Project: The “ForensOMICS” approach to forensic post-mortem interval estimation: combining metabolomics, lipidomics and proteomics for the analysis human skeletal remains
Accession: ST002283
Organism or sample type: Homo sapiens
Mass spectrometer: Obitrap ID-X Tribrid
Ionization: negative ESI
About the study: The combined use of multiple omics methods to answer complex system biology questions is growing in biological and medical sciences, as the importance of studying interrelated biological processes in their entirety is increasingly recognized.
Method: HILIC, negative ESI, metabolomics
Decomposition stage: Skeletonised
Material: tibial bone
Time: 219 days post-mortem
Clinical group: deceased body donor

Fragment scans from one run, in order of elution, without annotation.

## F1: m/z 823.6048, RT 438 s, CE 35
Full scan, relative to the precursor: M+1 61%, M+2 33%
[
96.881	68
104.911	87
128.126	82
156.132	110
163.986	116
173.061	98
181.797	108
212.104	117
361.206	130
407.785	138
544.483	453
562.492	552
635.769	155
661.463	132
712.714	154
777.537	210
787.629	999
823.604	695
]

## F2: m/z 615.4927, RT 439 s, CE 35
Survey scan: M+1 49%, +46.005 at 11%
[
84.045	395
90.955	187
154.905	215
342.300	679
343.304	682
356.315	344
357.319	434
359.383	226
366.408	209
376.129	220
392.260	213
569.533	999
]

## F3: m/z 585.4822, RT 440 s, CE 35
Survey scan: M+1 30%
[
139.006	999
225.807	367
225.861	370
290.982	392
355.661	359
420.844	382
430.671	337
452.988	360
472.283	315
511.560	444
554.206	390
]

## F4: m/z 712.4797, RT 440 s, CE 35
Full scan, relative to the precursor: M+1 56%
[
100.934	999
115.917	141
115.921	474
155.072	126
158.976	978
262.855	122
325.802	123
395.367	123
410.030	133
413.979	137
541.191	140
705.187	121
]

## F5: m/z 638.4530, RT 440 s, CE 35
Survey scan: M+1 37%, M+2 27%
[
102.077	130
154.132	146
170.833	149
257.940	136
278.183	151
447.797	147
638.452	999
]

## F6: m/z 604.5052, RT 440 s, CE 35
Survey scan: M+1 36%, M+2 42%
[
84.024	242
112.985	356
124.010	224
176.017	224
324.724	271
379.153	229
408.773	232
438.176	228
558.455	279
604.506	999
]

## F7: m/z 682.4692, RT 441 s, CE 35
[
81.947	451
100.933	999
110.975	495
112.985	771
137.923	491
158.975	684
160.031	475
287.102	503
343.152	476
350.337	604
365.116	481
]

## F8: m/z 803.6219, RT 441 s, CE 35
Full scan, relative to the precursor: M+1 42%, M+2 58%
[
143.137	182
244.105	285
260.901	234
412.255	264
433.936	255
443.246	236
627.549	277
632.264	325
678.936	260
708.531	294
757.610	999
]

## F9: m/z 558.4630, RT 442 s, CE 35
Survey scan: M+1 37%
[
78.996	708
92.860	762
147.935	768
148.967	847
280.055	792
307.916	836
320.043	882
412.909	817
442.659	999
471.420	812
522.493	810
558.461	879
]

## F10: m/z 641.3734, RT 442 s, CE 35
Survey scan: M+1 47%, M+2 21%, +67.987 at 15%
[
84.971	198
106.935	233
112.012	202
268.214	252
365.416	262
465.272	674
507.320	936
597.370	999
605.416	235
633.331	250
]

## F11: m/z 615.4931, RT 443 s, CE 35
[
131.117	367
281.247	630
309.319	367
342.300	999
343.303	960
348.851	360
363.920	353
372.855	364
373.817	356
547.507	719
569.532	918
615.492	613
]

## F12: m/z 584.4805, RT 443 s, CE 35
[
95.855	305
139.006	999
161.082	318
200.129	301
244.885	312
545.291	333
]

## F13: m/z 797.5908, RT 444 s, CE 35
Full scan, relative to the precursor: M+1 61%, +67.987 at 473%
[
112.985	93
135.843	62
156.019	72
158.975	116
194.777	83
363.088	95
373.382	81
574.518	232
754.581	999
]

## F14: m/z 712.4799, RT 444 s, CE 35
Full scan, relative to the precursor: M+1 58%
[
158.975	902
192.094	955
214.134	794
258.848	774
361.380	999
460.252	857
525.862	787
669.759	838
]

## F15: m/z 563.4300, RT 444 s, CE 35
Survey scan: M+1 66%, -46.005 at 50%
[
92.072	218
100.933	249
125.023	195
126.889	181
225.147	239
227.200	197
445.056	203
445.737	223
563.430	999
]

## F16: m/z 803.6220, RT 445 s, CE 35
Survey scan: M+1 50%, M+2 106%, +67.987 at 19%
[
114.874	316
118.129	339
171.209	409
187.057	439
218.004	447
292.745	468
295.262	480
296.266	999
313.062	453
355.297	502
587.207	526
626.995	505
757.616	924
761.811	526
]

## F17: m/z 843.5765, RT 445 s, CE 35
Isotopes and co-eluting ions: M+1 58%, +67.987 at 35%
[
89.897	374
94.983	430
112.985	999
115.092	457
115.158	480
122.017	620
132.043	502
218.857	699
300.820	669
346.317	903
467.909	750
529.346	859
]

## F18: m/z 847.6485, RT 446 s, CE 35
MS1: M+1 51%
[
130.087	56
149.072	44
168.113	60
222.890	44
306.875	51
544.482	386
549.333	49
562.492	301
592.504	237
740.557	55
794.456	62
801.644	999
]

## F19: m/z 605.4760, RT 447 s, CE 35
[
100.933	999
115.143	118
115.920	236
158.974	791
244.904	136
587.806	146
599.779	159
]

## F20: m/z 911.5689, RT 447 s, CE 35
[
112.985	778
144.964	694
166.055	761
209.001	999
228.839	737
277.939	784
492.908	900
]

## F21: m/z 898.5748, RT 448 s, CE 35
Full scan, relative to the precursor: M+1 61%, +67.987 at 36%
[
97.889	115
112.985	999
113.077	159
117.997	156
130.159	158
131.101	151
197.081	197
336.967	190
381.780	235
454.278	269
481.854	203
488.369	213
511.152	252
514.858	192
785.447	228
831.612	247
835.073	266
893.792	261
893.908	224
]

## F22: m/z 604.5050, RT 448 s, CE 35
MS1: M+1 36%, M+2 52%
[
90.074	230
158.924	217
219.082	237
246.912	246
604.506	999
]

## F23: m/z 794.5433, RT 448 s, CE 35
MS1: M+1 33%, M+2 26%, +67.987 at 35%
[
92.887	172
99.004	165
104.999	231
112.998	203
119.940	271
150.969	278
232.984	346
255.231	999
265.768	344
281.247	505
310.118	302
342.830	348
355.286	328
433.984	312
744.551	917
]

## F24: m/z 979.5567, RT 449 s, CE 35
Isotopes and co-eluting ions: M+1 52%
[
101.993	516
112.985	693
115.881	587
162.938	751
668.476	999
886.872	969
]

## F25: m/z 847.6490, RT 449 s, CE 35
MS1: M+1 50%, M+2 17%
[
89.074	21
92.878	10
96.914	12
100.116	13
104.031	12
130.086	59
135.985	16
136.968	15
141.134	19
168.113	58
183.833	15
186.123	38
281.354	27
312.264	36
392.387	33
425.274	58
461.409	35
544.482	420
562.492	342
592.503	168
609.788	22
703.581	22
779.922	20
781.061	24
801.643	999
]

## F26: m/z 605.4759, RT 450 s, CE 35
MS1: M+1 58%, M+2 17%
[
100.933	999
115.920	664
158.975	866
325.892	141
559.469	313
578.170	142
605.477	414
]

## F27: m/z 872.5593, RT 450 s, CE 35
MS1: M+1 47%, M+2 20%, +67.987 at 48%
[
94.929	214
112.985	999
115.054	255
149.902	377
150.880	311
634.486	356
783.337	419
]

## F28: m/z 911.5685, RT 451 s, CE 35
[
106.087	548
113.021	630
122.080	610
168.116	770
177.084	799
364.199	999
475.216	859
595.440	964
600.022	951
]

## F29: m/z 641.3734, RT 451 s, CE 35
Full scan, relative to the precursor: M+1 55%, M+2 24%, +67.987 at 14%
[
109.142	246
214.227	219
245.911	242
465.272	999
507.319	747
590.469	261
597.369	962
]

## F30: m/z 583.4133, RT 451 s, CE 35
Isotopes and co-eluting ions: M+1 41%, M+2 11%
[
174.055	34
174.955	113
195.792	12
230.878	11
242.942	61
307.936	12
310.931	18
315.061	18
336.997	11
388.957	13
405.110	15
459.202	13
462.193	13
537.209	22
537.507	35
565.401	32
583.414	999
]

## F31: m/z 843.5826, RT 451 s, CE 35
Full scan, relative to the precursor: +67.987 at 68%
[
100.073	588
102.121	490
107.962	645
112.933	550
112.985	845
255.078	999
265.234	867
280.085	785
285.103	886
328.388	850
398.194	912
450.900	902
506.094	897
576.463	964
]

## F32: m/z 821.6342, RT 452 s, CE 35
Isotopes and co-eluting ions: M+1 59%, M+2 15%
[
102.129	11
102.133	14
130.086	56
164.999	18
168.113	58
186.123	53
197.092	20
241.085	21
242.010	22
243.170	27
312.208	23
366.371	45
425.273	27
435.392	23
446.507	22
511.115	27
518.467	328
536.477	311
566.487	157
726.998	25
771.570	81
775.628	999
]

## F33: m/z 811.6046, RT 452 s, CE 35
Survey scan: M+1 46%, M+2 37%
[
112.928	66
128.118	53
130.087	89
135.054	51
137.914	64
185.792	80
205.191	69
244.904	75
256.221	70
305.057	83
320.900	78
425.275	111
518.467	550
536.477	506
551.782	89
551.835	96
566.488	158
712.164	81
775.629	999
811.605	709
]

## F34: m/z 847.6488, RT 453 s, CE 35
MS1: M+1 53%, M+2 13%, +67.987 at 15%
[
146.108	40
195.048	56
356.934	57
392.388	56
544.441	65
544.483	364
559.019	51
562.493	309
592.503	212
622.413	65
775.392	57
801.644	999
]

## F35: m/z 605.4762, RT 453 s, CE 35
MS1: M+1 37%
[
100.933	359
105.940	101
115.920	999
128.967	111
158.975	675
220.181	100
309.752	105
396.490	97
506.554	109
564.923	125
]

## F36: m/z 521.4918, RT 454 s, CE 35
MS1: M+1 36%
[
71.893	25
102.961	27
102.965	24
112.985	184
127.098	23
148.169	26
152.027	27
223.810	27
237.221	26
243.753	27
248.898	46
248.959	84
253.216	331
255.231	502
281.246	119
300.989	28
316.885	41
374.003	25
521.492	999
]

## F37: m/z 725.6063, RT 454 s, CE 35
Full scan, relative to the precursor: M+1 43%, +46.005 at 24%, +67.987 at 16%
[
111.040	89
117.109	109
202.779	89
207.249	91
222.751	87
226.086	94
279.234	999
317.780	99
446.377	158
460.557	86
526.647	94
625.941	93
725.610	962
]

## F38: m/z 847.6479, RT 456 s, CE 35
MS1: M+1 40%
[
148.067	80
160.195	84
177.971	98
194.988	84
326.315	125
425.275	115
478.252	110
514.107	109
544.484	336
562.493	296
592.502	223
598.131	127
774.755	114
801.644	999
]

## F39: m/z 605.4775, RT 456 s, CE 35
[
81.100	121
100.933	999
115.920	299
158.975	769
375.709	135
421.765	121
497.586	130
525.579	141
]

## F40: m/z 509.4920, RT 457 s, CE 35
[
98.059	96
105.893	88
174.955	430
241.217	141
255.232	478
304.912	209
315.883	88
321.965	92
388.928	119
407.149	96
509.492	999
]

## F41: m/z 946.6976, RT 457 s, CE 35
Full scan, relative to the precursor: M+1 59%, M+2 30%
[
96.960	14
113.947	10
150.058	14
157.849	13
165.075	13
182.091	13
203.911	14
243.019	14
262.892	16
265.050	13
281.248	20
442.033	17
577.554	20
629.811	17
662.464	52
663.452	22
690.458	84
742.533	20
946.698	999
]

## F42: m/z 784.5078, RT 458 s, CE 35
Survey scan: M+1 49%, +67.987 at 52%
[
92.954	49
113.085	51
146.140	63
163.040	87
195.209	78
208.782	80
255.232	710
277.122	95
281.247	856
440.908	84
492.598	89
716.521	999
721.836	96
784.507	182
]

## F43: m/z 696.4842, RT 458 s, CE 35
[
115.920	999
115.929	646
158.974	823
193.206	800
499.104	796
524.272	838
622.959	715
651.708	764
]

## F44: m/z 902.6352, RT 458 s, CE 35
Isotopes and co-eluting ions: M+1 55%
[
96.959	52
103.906	35
142.954	45
146.187	46
147.856	43
214.775	55
250.091	63
251.937	62
287.014	75
317.674	59
410.972	61
541.726	60
595.336	63
607.113	57
759.625	64
787.885	69
821.012	79
902.635	999
]

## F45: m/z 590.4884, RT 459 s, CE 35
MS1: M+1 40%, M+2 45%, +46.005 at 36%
[
93.097	817
236.895	976
262.158	853
340.860	987
354.936	999
365.445	949
]

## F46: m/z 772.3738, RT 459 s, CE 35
[
96.011	20
96.032	22
100.933	185
113.113	22
115.920	129
121.095	26
128.839	27
129.134	31
136.029	23
138.860	28
158.974	202
170.212	30
179.022	35
279.230	54
375.237	100
462.284	698
489.324	44
587.076	41
594.381	999
612.391	58
726.478	669
726.608	126
]

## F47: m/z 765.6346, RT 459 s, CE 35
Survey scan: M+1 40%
[
98.040	59
123.858	79
159.113	90
240.238	95
281.246	128
304.348	129
380.415	120
423.357	743
487.481	128
543.633	112
627.519	314
628.520	342
629.520	999
672.478	114
703.545	189
705.612	756
719.373	180
719.570	779
765.633	136
]

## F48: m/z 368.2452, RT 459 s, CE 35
[
110.069	103
151.137	111
199.044	273
224.076	442
238.057	122
254.050	114
268.066	123
296.096	430
310.939	131
324.092	999
328.299	133
]

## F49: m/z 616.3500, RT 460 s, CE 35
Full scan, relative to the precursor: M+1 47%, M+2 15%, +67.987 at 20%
[
98.092	60
100.044	58
151.916	55
165.920	71
176.959	64
201.008	57
302.966	63
375.236	68
376.241	79
463.286	102
472.046	62
480.296	273
481.298	999
502.858	69
532.374	63
555.316	158
571.348	777
]

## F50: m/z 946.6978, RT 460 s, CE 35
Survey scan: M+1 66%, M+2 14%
[
96.959	22
112.867	17
123.887	16
124.083	16
157.926	24
171.174	23
212.009	26
279.092	29
281.247	38
313.795	30
402.661	26
511.428	33
662.463	36
663.448	33
690.459	73
943.478	31
944.734	29
946.697	999
]

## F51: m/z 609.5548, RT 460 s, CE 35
[
193.090	792
268.074	785
298.254	774
306.228	901
380.815	979
408.036	999
549.120	707
587.960	839
598.194	824
]
